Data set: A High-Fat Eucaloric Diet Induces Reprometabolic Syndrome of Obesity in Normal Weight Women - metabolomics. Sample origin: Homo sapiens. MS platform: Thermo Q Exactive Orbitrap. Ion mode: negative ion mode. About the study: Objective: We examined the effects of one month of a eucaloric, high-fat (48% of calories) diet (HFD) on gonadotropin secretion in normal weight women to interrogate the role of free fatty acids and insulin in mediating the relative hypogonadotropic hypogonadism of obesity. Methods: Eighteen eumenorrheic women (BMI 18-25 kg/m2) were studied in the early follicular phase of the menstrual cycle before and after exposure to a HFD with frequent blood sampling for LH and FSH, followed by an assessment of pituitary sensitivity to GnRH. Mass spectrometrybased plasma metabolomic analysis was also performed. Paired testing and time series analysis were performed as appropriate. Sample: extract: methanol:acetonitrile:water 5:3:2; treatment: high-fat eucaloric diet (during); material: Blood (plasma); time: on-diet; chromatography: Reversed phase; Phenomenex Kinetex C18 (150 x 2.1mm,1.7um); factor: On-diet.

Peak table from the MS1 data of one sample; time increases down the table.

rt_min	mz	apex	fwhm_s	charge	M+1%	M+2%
2.79	866.464	6.3e4	3	-	-	-
2.79	128.024	7.9e4	10	-	-	-
2.79	785.672	6.0e4	6	-	-	-
2.80	139.069	9.2e4	6	-	-	-
2.80	84.020	8.6e4	4	-	-	-
2.81	267.233	2.7e5	2	-	-	-
2.81	160.934	1.7e5	17	-	-	-
2.81	214.859	9.1e4	10	-	-	-
2.81	521.392	8.9e4	10	-	-	-
2.81	580.360	1.1e5	15	-	-	-
2.81	392.284	8.6e4	8	-	-	-
2.81	750.544	8.1e4	9	-	-	-
2.82	220.084	1.1e5	17	-	-	-
2.82	239.060	9.3e4	5	-	-	-
2.82	155.045	7.3e4	2	-	-	-
2.82	862.434	5.4e4	4	-	-	-
2.83	66.016	6.9e4	10	-	-	-
2.83	891.468	6.8e4	4	-	-	-
2.83	188.082	6.7e4	9	-	-	-
2.83	194.905	6.6e4	7	-	-	-
2.83	117.932	5.4e4	3	-	-	-
2.84	331.265	1.6e5	2	-	-	-
2.84	189.097	1.2e5	11	-	-	-
2.84	271.095	1.0e5	6	-	-	-
2.84	306.123	9.6e4	5	-	-	-
2.84	346.154	8.4e4	6	-	-	-
2.84	277.096	8.1e4	11	-	-	-
2.84	267.137	8.0e4	2	-	-	-
2.84	294.148	7.5e4	2	-	-	-
2.84	196.072	7.3e4	5	-	-	-
2.84	216.125	7.1e4	2	-	-	-
2.84	318.122	7.1e4	1	-	-	-
2.84	281.116	6.8e4	2	-	-	-
2.84	206.104	6.1e4	2	-	-	-
2.84	403.325	1.8e5	35	-	-	-
2.84	614.359	8.7e4	9	-	-	-
2.85	831.676	6.4e4	3	-	-	-
2.85	295.143	1.2e5	10	-	-	-
2.85	211.099	9.4e4	9	-	-	-
2.86	186.067	7.0e4	5	-	-	-
2.87	201.906	7.2e4	3	-	-	-
2.87	239.069	6.5e4	7	-	-	-
2.87	175.073	6.3e4	7	-	-	-
2.88	161.913	1.4e5	18	-	-	-
2.88	890.465	1.3e5	42	-	-	-
2.88	185.070	9.6e4	46	-	-	-
2.88	232.120	8.4e4	8	-	-	-
2.88	132.030	8.0e4	2	-	-	-
2.88	389.284	7.5e4	3	-	-	-
2.88	125.071	7.3e4	9	-	-	-
2.88	141.029	6.7e4	4	-	-	-
2.88	255.137	6.7e4	2	-	-	-
2.88	167.035	6.3e4	3	-	-	-
2.88	687.579	1.8e5	54	-	-	-
2.88	375.269	1.1e5	3	-	-	-
2.88	205.109	6.5e4	2	-	-	-
2.88	351.203	6.4e4	4	-	-	-
2.88	785.671	6.0e4	3	-	-	-
2.88	72.008	5.9e4	3	-	-	-
2.88	116.962	5.5e4	3	-	-	-
2.89	539.432	2.8e5	3	1	40	-
2.89	96.044	7.7e4	5	-	-	-
2.90	190.081	6.8e4	4	-	-	-
2.90	341.270	1.9e5	4	-	-	-
2.91	116.924	3.1e5	1	-	-	-
2.91	688.582	1.0e5	25	-	-	-
2.91	254.105	7.6e4	2	-	-	-
2.91	891.468	6.7e4	2	-	-	-
2.91	141.066	6.5e4	6	-	-	-
2.91	244.120	5.6e4	3	-	-	-
2.91	117.931	9.6e4	6	-	-	-
2.91	447.349	8.5e4	9	-	-	-
2.91	93.020	6.3e4	3	-	-	-
2.91	136.070	6.1e4	4	-	-	-
2.91	130.027	5.8e4	2	-	-	-
2.91	164.093	5.5e4	2	-	-	-
2.92	285.111	6.9e4	7	-	-	-
2.93	240.108	8.6e4	8	-	-	-
2.93	129.031	5.6e4	2	-	-	-
2.94	162.041	8.5e4	3	-	-	-
2.94	221.104	7.8e4	2	-	-	-
2.94	92.013	7.5e4	6	-	-	-
2.94	273.111	6.4e4	2	-	-	-
2.94	176.065	9.4e4	17	-	-	-
2.94	139.069	7.4e4	4	-	-	-
2.95	315.255	8.7e4	1	-	-	-
2.95	511.474	2.5e5	1	-	-	-
2.95	323.221	1.8e5	3	-	-	-
2.95	248.080	8.2e4	6	-	-	-
2.95	521.390	7.0e4	3	-	-	-
2.95	106.028	7.0e4	2	-	-	-
2.95	125.071	6.1e4	3	-	-	-
2.96	539.432	2.9e5	2	-	-	-
2.96	312.172	1.6e5	27	-	-	-
2.96	738.509	1.6e5	11	-	-	-
2.96	309.122	1.1e5	9	-	-	-
2.96	87.839	1.0e5	17	-	-	-
2.96	334.154	8.5e4	4	-	-	-
2.96	239.060	7.8e4	4	-	-	-
2.96	537.489	1.6e5	2	-	-	-
2.97	198.042	1.3e5	4	-	-	-
2.97	168.031	1.0e5	6	-	-	-
2.97	206.068	1.0e5	31	-	-	-
2.97	217.120	9.8e4	14	-	-	-
2.97	211.081	8.0e4	18	-	-	-
2.98	349.236	1.9e5	3	-	-	-
2.98	256.132	1.0e5	11	-	-	-
2.98	70.312	9.5e4	2	-	-	-
2.98	323.138	7.1e4	3	-	-	-
2.98	186.067	6.9e4	2	-	-	-
2.99	149.035	9.5e4	33	-	-	-
2.99	126.066	8.5e4	12	-	-	-
2.99	106.051	6.4e4	5	-	-	-
2.99	297.153	2.8e5	22	-	-	-
2.99	101.034	9.5e4	14	-	-	-
2.99	449.364	9.2e4	4	-	-	-
2.99	793.551	7.7e4	5	-	-	-
3.00	366.268	8.3e4	4	-	-	-
3.00	80.000	7.7e4	2	-	-	-
3.00	750.544	7.1e4	2	-	-	-
3.00	161.913	7.1e4	4	-	-	-
3.00	375.269	1.0e5	5	-	-	-
3.01	362.286	1.2e5	6	-	-	-
3.01	107.011	8.4e4	2	-	-	-
3.01	392.310	8.4e4	5	-	-	-
3.01	688.582	8.3e4	1	-	-	-
3.01	112.014	7.6e4	6	-	-	-
3.01	168.077	7.3e4	3	-	-	-
3.01	209.083	9.4e4	4	-	-	-
3.01	96.044	9.0e4	1	-	-	-
3.01	178.081	6.8e4	2	-	-	-
3.01	273.111	6.3e4	3	-	-	-
3.02	106.047	1.2e5	7	-	-	-
3.02	139.069	7.9e4	3	-	-	-
3.02	580.360	7.5e4	1	-	-	-
3.02	144.922	1.0e5	25	-	-	-
3.02	159.050	9.6e4	4	-	-	-
3.02	172.026	9.3e4	3	-	-	-
3.02	194.048	9.2e4	3	-	-	-
3.02	612.387	6.9e4	3	-	-	-
3.03	307.265	2.1e5	3	-	-	-
3.04	119.043	2.5e5	89	-	-	-
3.04	256.132	1.1e5	7	-	-	-
3.04	240.108	9.8e4	4	-	-	-
3.04	189.097	8.1e4	2	-	-	-
3.04	136.070	6.9e4	2	-	-	-
3.05	231.089	8.1e4	2	-	-	-
3.05	267.120	7.3e4	4	-	-	-
3.06	108.032	1.9e5	4	-	-	-
3.06	891.468	8.1e4	3	-	-	-
3.06	285.111	6.5e4	3	-	-	-
3.06	533.352	2.5e5	14	-	-	-
3.06	84.019	1.4e5	28	-	-	-
3.06	106.028	1.2e5	3	-	-	-
3.06	175.081	1.1e5	13	-	-	-
3.06	228.108	1.0e5	9	-	-	-
3.06	76.987	1.0e5	21	-	-	-
3.06	106.052	9.4e4	1	-	-	-
3.06	750.545	9.4e4	5	-	-	-
3.07	189.089	2.3e5	20	-	-	-
3.07	140.985	1.2e5	16	-	-	-
3.07	135.970	1.1e5	44	-	-	-
3.07	521.394	7.7e4	2	-	-	-
3.07	100.925	7.0e4	4	-	-	-
3.07	362.286	1.0e5	6	-	-	-
3.07	280.096	9.3e4	16	-	-	-
3.07	216.052	8.9e4	7	-	-	-
3.07	194.048	7.8e4	6	-	-	-
3.07	124.058	7.2e4	6	-	-	-
3.08	129.054	7.2e4	2	-	-	-
3.08	270.252	9.4e4	3	-	-	-
3.09	765.527	1.8e5	19	-	-	-
3.09	657.336	1.6e5	10	-	-	-
3.09	534.355	1.1e5	19	-	-	-
3.09	128.034	1.1e5	43	-	-	-
3.09	329.289	1.1e5	6	-	-	-
3.09	340.204	1.1e5	7	-	-	-
3.09	701.595	9.5e4	8	-	-	-
3.09	161.010	7.6e4	2	-	-	-
3.09	140.009	7.5e4	3	-	-	-
3.09	164.057	1.8e5	49	-	-	-
3.09	306.122	1.2e5	20	-	-	-
3.10	173.065	2.7e5	50	-	-	-
3.10	277.096	1.8e5	3	-	-	-
3.10	303.112	1.6e5	8	-	-	-
3.10	317.127	1.4e5	18	-	-	-
3.10	320.138	1.3e5	7	-	-	-
3.10	149.009	1.1e5	3	-	-	-
3.10	309.122	9.9e4	12	-	-	-
3.10	107.011	9.1e4	2	-	-	-
3.10	176.065	9.0e4	11	-	-	-
3.10	254.080	8.9e4	4	-	-	-
3.10	128.009	8.8e4	7	-	-	-
3.10	271.095	8.5e4	3	-	-	-
3.10	539.432	8.5e4	2	-	-	-
3.10	323.138	8.1e4	3	-	-	-
3.10	203.076	8.1e4	2	-	-	-
3.10	139.014	7.2e4	4	-	-	-
3.12	148.087	9.5e4	11	-	-	-
3.12	189.097	8.7e4	5	-	-	-
